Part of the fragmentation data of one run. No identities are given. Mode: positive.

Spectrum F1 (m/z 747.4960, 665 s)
81.0688 = 220, 135.1156 = 133, 148.9987 = 220, 151.1046 = 126, 184.0720 = 133, 195.0024 = 357, 203.1335 = 137, 251.0629 = 126, 262.9044 = 133, 268.1254 = 123, 306.3154 = 119, 323.1429 = 151, 360.1667 = 180, 426.9890 = 137, 428.2768 = 119, 443.2802 = 119, 466.8867 = 133, 577.5220 = 123, 599.4962 = 144, 684.5709 = 123, 745.4885 = 130, 747.4981 = 999

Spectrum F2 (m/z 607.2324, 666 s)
125.0542 = 65, 126.0603 = 61, 139.0721 = 57, 143.0649 = 55, 163.1436 = 57, 171.0003 = 65, 228.0820 = 99, 243.1673 = 63, 250.1125 = 80, 259.0976 = 61, 260.9539 = 67, 281.0747 = 147, 345.2363 = 90, 346.2341 = 61, 349.1382 = 999, 350.1472 = 222, 365.2782 = 76, 366.2763 = 59, 543.4182 = 82, 604.4158 = 59, 604.4667 = 73, 605.5699 = 78

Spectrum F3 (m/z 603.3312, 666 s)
118.9230 = 121, 125.0608 = 184, 164.1550 = 142, 183.0956 = 259, 205.2091 = 159, 209.0827 = 209, 242.8428 = 196, 243.0739 = 171, 243.1733 = 372, 256.0031 = 138, 262.8415 = 134, 279.1023 = 184, 293.0926 = 130, 345.2406 = 999, 346.2313 = 171, 349.1431 = 949, 434.9193 = 146, 461.7393 = 125, 465.2382 = 230, 471.9999 = 238, 600.5007 = 343, 601.5012 = 138

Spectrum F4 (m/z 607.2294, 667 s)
81.0316 = 62, 157.0890 = 52, 158.9600 = 50, 197.0786 = 53, 203.1825 = 53, 224.0876 = 65, 237.1122 = 61, 244.1771 = 49, 252.1257 = 70, 281.1170 = 56, 305.2106 = 47, 346.2414 = 75, 349.0191 = 65, 349.1392 = 999, 350.1455 = 224, 382.1945 = 49, 460.8765 = 59, 461.2702 = 76, 470.8267 = 47, 591.4445 = 47, 604.1593 = 55, 605.2838 = 72

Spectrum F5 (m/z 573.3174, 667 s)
81.0327 = 340, 169.0827 = 98, 183.0935 = 118, 184.8916 = 104, 187.0063 = 144, 209.1250 = 131, 211.0842 = 98, 223.1118 = 124, 229.1225 = 98, 243.1729 = 346, 253.0331 = 101, 271.1322 = 114, 283.2611 = 150, 320.2371 = 111, 345.2403 = 999, 346.2444 = 362, 347.2290 = 101, 349.1426 = 630, 349.4037 = 127, 455.2661 = 108, 520.5506 = 124, 571.2715 = 144

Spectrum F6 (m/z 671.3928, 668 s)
110.1072 = 135, 116.0711 = 131, 125.0996 = 159, 181.0787 = 131, 183.0939 = 143, 193.0802 = 127, 210.8642 = 151, 219.2248 = 243, 225.0351 = 127, 229.0444 = 151, 250.1163 = 203, 257.1050 = 143, 304.8019 = 127, 316.1137 = 171, 332.7466 = 147, 336.1270 = 139, 345.2447 = 999, 346.2386 = 342, 349.1389 = 593, 350.1430 = 211, 489.0808 = 127, 669.3671 = 195

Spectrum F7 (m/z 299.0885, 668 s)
99.0764 = 132, 119.0882 = 111, 145.9557 = 143, 149.0583 = 111, 172.0946 = 178, 175.0392 = 999, 177.1675 = 129, 185.0550 = 104, 187.0418 = 209, 191.0652 = 129, 213.0563 = 446, 214.0572 = 118, 215.1128 = 97, 216.8878 = 104, 225.8875 = 160, 227.0682 = 150, 228.0767 = 104, 231.1003 = 331, 241.0882 = 104, 251.9094 = 216, 281.0463 = 104, 299.0888 = 104

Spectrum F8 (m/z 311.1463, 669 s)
82.9429 = 322, 88.0782 = 577, 99.0424 = 444, 111.0842 = 455, 125.0981 = 444, 137.0563 = 411, 181.0836 = 921, 211.1303 = 466, 215.0760 = 411, 221.1163 = 322, 228.2278 = 400, 229.0895 = 355, 237.1058 = 555, 243.0683 = 999, 257.1161 = 311, 262.0064 = 366, 268.1187 = 378, 280.0568 = 666, 288.1288 = 355, 297.1200 = 355, 304.0197 = 444, 309.1355 = 477

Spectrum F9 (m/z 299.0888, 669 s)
115.9703 = 100, 118.0775 = 100, 148.0439 = 115, 163.0894 = 106, 175.0377 = 999, 176.0461 = 151, 184.8864 = 106, 185.0593 = 173, 187.0394 = 394, 189.0504 = 185, 193.1214 = 139, 213.0503 = 321, 214.0577 = 170, 225.0720 = 97, 228.0831 = 115, 231.0954 = 372, 234.8979 = 133, 243.1076 = 91, 255.1722 = 139, 256.2639 = 106, 281.0603 = 106, 297.1552 = 94

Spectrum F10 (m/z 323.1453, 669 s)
81.0463 = 134, 82.9435 = 131, 186.0577 = 121, 211.0736 = 194, 212.9880 = 174, 213.0559 = 211, 217.0503 = 198, 220.1769 = 127, 227.0699 = 181, 239.0702 = 436, 241.0487 = 261, 259.0966 = 194, 267.0668 = 154, 271.0893 = 198, 279.9029 = 141, 281.0789 = 959, 285.1092 = 329, 299.0859 = 409, 306.2508 = 137, 311.1313 = 188, 321.1457 = 231, 323.1488 = 999

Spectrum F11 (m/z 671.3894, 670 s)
81.0308 = 164, 123.0357 = 87, 163.1442 = 87, 196.2090 = 90, 221.1539 = 92, 243.1762 = 217, 245.1129 = 111, 275.1598 = 90, 345.2468 = 613, 346.2176 = 148, 346.2506 = 251, 349.1416 = 999, 349.9383 = 90, 350.1493 = 396, 350.2910 = 111, 369.1879 = 166, 373.9998 = 95, 397.2263 = 100, 411.1155 = 130, 447.3266 = 98, 476.6941 = 87, 535.2713 = 103

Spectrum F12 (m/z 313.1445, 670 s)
86.0947 = 173, 97.0610 = 169, 123.0432 = 107, 138.0662 = 149, 161.9704 = 144, 179.1515 = 173, 187.0422 = 132, 196.1019 = 182, 213.0513 = 198, 217.0466 = 128, 241.0565 = 165, 243.0699 = 421, 245.0778 = 157, 245.7970 = 149, 252.0676 = 136, 252.9753 = 124, 257.0822 = 268, 268.3004 = 136, 271.0958 = 144, 284.1161 = 116, 311.1401 = 417, 313.1466 = 999

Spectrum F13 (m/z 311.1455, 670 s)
80.9449 = 329, 82.0412 = 364, 91.0529 = 470, 124.0477 = 353, 131.0842 = 341, 163.0666 = 364, 183.0809 = 341, 215.0294 = 376, 215.0701 = 705, 217.9908 = 376, 243.0679 = 928, 244.1051 = 400, 251.0688 = 940, 257.0795 = 999, 258.0828 = 470, 270.0770 = 411, 270.2851 = 353, 271.0586 = 540, 288.0061 = 341, 298.0953 = 835, 302.9835 = 400, 309.1381 = 811

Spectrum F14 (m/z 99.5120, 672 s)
78.9962 = 92, 88.0036 = 716, 92.9497 = 162, 97.0105 = 999

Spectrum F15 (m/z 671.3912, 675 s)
95.0768 = 119, 107.9657 = 106, 111.0787 = 92, 138.0471 = 114, 250.9626 = 89, 257.1875 = 92, 294.1151 = 92, 305.9148 = 87, 335.1837 = 87, 338.3533 = 154, 341.1840 = 97, 345.2349 = 271, 349.1434 = 999, 350.1449 = 292, 390.1605 = 116, 425.1852 = 103, 427.2444 = 95, 446.9999 = 97, 470.7933 = 89, 518.2780 = 108, 669.2213 = 108, 669.3158 = 114

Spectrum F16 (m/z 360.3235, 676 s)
81.0309 = 60, 82.9446 = 60, 95.0828 = 79, 109.1021 = 141, 115.0712 = 68, 121.9588 = 66, 184.8917 = 85, 190.9056 = 58, 195.0452 = 81, 198.9884 = 66, 220.8663 = 56, 231.0977 = 75, 253.0299 = 62, 258.0863 = 52, 282.0038 = 85, 286.0143 = 66, 291.0415 = 62, 295.8886 = 83, 301.2115 = 60, 340.3595 = 58, 358.3646 = 199, 360.3216 = 999

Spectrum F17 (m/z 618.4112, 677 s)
109.0635 = 127, 115.9629 = 155, 123.0426 = 131, 137.1017 = 155, 180.9901 = 143, 196.0856 = 143, 209.0792 = 143, 229.0838 = 218, 281.0755 = 718, 281.1208 = 127, 292.9267 = 143, 299.0871 = 170, 315.0586 = 131, 315.1862 = 131, 353.1617 = 226, 360.3225 = 999, 360.3747 = 127, 447.3887 = 155, 514.8784 = 131, 545.4535 = 135, 578.2824 = 139, 616.2681 = 143

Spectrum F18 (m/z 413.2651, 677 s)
119.0860 = 146, 123.0446 = 170, 124.0849 = 158, 130.9972 = 138, 144.0099 = 126, 147.1142 = 134, 162.9026 = 134, 179.0704 = 138, 179.1429 = 146, 183.0393 = 146, 185.9154 = 138, 192.0154 = 126, 197.0731 = 126, 211.0953 = 134, 281.1426 = 174, 289.2270 = 194, 301.1498 = 308, 349.0334 = 174, 364.8032 = 146, 404.1987 = 130, 411.2348 = 158, 413.2624 = 999

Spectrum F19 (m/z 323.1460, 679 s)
109.0995 = 107, 116.9739 = 152, 155.0838 = 128, 162.0427 = 116, 166.0706 = 125, 191.0346 = 165, 201.0507 = 107, 202.8634 = 119, 203.0352 = 225, 203.0826 = 107, 237.2268 = 128, 239.0701 = 292, 241.0489 = 490, 253.0862 = 235, 261.8904 = 161, 268.1093 = 122, 271.0956 = 119, 281.0801 = 999, 282.0930 = 119, 285.1068 = 128, 286.0131 = 180, 297.1096 = 152

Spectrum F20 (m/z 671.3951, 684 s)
121.1077 = 160, 125.0567 = 227, 181.0819 = 109, 182.9883 = 122, 215.1285 = 128, 222.1216 = 125, 243.1660 = 118, 287.1155 = 147, 345.2388 = 586, 345.7811 = 128, 346.2426 = 295, 347.2465 = 112, 349.1366 = 999, 350.1489 = 420, 351.0977 = 109, 351.1813 = 147, 374.3042 = 109, 412.1893 = 115, 413.2761 = 160, 494.3176 = 118, 496.4073 = 141, 651.9908 = 125

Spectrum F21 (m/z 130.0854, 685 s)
84.0788 = 390, 85.0830 = 73, 88.0035 = 217, 130.0851 = 999

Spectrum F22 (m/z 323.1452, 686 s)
129.0778 = 185, 155.0663 = 253, 167.0963 = 152, 175.0334 = 160, 179.1347 = 194, 210.0650 = 215, 211.0769 = 228, 227.0861 = 236, 228.0383 = 202, 229.0493 = 223, 231.9022 = 148, 241.0489 = 691, 243.8884 = 156, 255.0684 = 245, 271.0910 = 388, 281.0775 = 632, 285.1152 = 190, 294.0685 = 228, 297.1122 = 392, 311.1288 = 232, 321.2033 = 270, 323.1456 = 999

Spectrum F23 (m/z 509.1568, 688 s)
85.0981 = 68, 123.0777 = 67, 123.1455 = 62, 193.0830 = 80, 228.2336 = 62, 251.0654 = 412, 253.0708 = 103, 256.2607 = 104, 265.0847 = 219, 267.0984 = 86, 269.0890 = 62, 281.0812 = 999, 282.0804 = 103, 283.1153 = 94, 283.2604 = 104, 299.0893 = 149, 300.0956 = 139, 345.2409 = 62, 359.0336 = 65, 440.1000 = 72, 465.8010 = 70, 477.2738 = 68

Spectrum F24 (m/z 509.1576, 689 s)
123.1180 = 87, 166.1408 = 112, 181.1857 = 104, 184.0725 = 102, 213.0556 = 89, 251.0769 = 211, 252.0711 = 211, 256.2623 = 166, 260.0930 = 107, 265.0906 = 181, 267.1082 = 122, 269.0805 = 117, 269.1418 = 102, 281.0794 = 999, 285.0694 = 99, 295.2001 = 97, 299.0934 = 231, 360.9686 = 94, 489.4310 = 162, 507.2650 = 144, 507.3300 = 134, 507.4105 = 92

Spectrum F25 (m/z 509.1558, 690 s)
119.9516 = 76, 195.0873 = 81, 202.9954 = 87, 251.0687 = 548, 252.0736 = 152, 254.0739 = 97, 256.2729 = 104, 265.0826 = 101, 267.1011 = 76, 269.0733 = 83, 280.1363 = 161, 281.0801 = 999, 282.0862 = 117, 299.0868 = 348, 300.0959 = 106, 310.3106 = 85, 317.1759 = 76, 351.9119 = 71, 355.1229 = 76, 381.1877 = 115, 383.1746 = 90, 491.8308 = 76

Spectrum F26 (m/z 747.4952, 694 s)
83.0813 = 99, 135.1201 = 163, 138.1337 = 102, 148.9980 = 976, 151.0025 = 102, 179.1054 = 113, 183.0412 = 142, 194.9984 = 110, 255.0878 = 105, 256.0830 = 122, 271.1605 = 142, 285.1288 = 119, 359.2610 = 105, 364.9347 = 119, 440.2786 = 113, 445.2119 = 128, 600.5184 = 174, 601.5275 = 116, 619.4690 = 192, 621.4709 = 218, 745.4803 = 999, 747.4878 = 749

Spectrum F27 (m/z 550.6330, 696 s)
87.0808 = 84, 109.0651 = 63, 111.1187 = 104, 216.9238 = 61, 218.0096 = 58, 225.0488 = 89, 237.1494 = 72, 247.2404 = 60, 281.2919 = 89, 282.2814 = 176, 296.0198 = 70, 298.2372 = 65, 298.3407 = 183, 299.2622 = 60, 381.0525 = 68, 425.3878 = 61, 489.4108 = 65, 529.0659 = 60, 531.3798 = 79, 547.4257 = 101, 548.5045 = 68, 550.6270 = 999

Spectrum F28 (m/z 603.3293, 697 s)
82.9434 = 122, 111.0777 = 150, 123.0438 = 172, 125.0563 = 193, 153.0564 = 168, 181.1609 = 168, 184.8898 = 175, 213.0819 = 125, 243.1739 = 505, 281.0865 = 211, 283.0942 = 143, 345.2381 = 956, 346.2437 = 125, 349.1436 = 999, 350.1394 = 154, 387.2625 = 125, 427.0379 = 143, 433.2238 = 165, 537.6511 = 125, 560.4130 = 129, 583.2186 = 140, 601.4922 = 190

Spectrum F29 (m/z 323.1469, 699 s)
151.0554 = 115, 174.9323 = 143, 181.0397 = 121, 183.0752 = 165, 185.0549 = 194, 209.0840 = 226, 213.0555 = 156, 215.8838 = 118, 233.8996 = 124, 241.0525 = 162, 243.8872 = 121, 261.8940 = 242, 269.1306 = 169, 271.0958 = 340, 281.0798 = 999, 285.9098 = 121, 297.1123 = 407, 299.0952 = 127, 321.1638 = 210, 321.2044 = 137, 321.2441 = 191, 323.1497 = 544

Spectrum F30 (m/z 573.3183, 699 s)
81.0313 = 213, 99.0409 = 189, 123.0392 = 151, 123.1126 = 170, 125.0590 = 336, 135.1040 = 204, 183.0611 = 151, 219.0978 = 208, 243.1713 = 625, 249.0271 = 166, 251.0691 = 227, 287.1320 = 189, 288.0707 = 151, 345.2419 = 819, 345.2891 = 151, 346.2447 = 279, 349.1386 = 999, 477.6914 = 180, 495.3354 = 194, 557.2335 = 166, 571.3246 = 175, 571.4717 = 578

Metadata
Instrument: maXis 4G
This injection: run type: blank; method: maXis 4G LC-MS
Title: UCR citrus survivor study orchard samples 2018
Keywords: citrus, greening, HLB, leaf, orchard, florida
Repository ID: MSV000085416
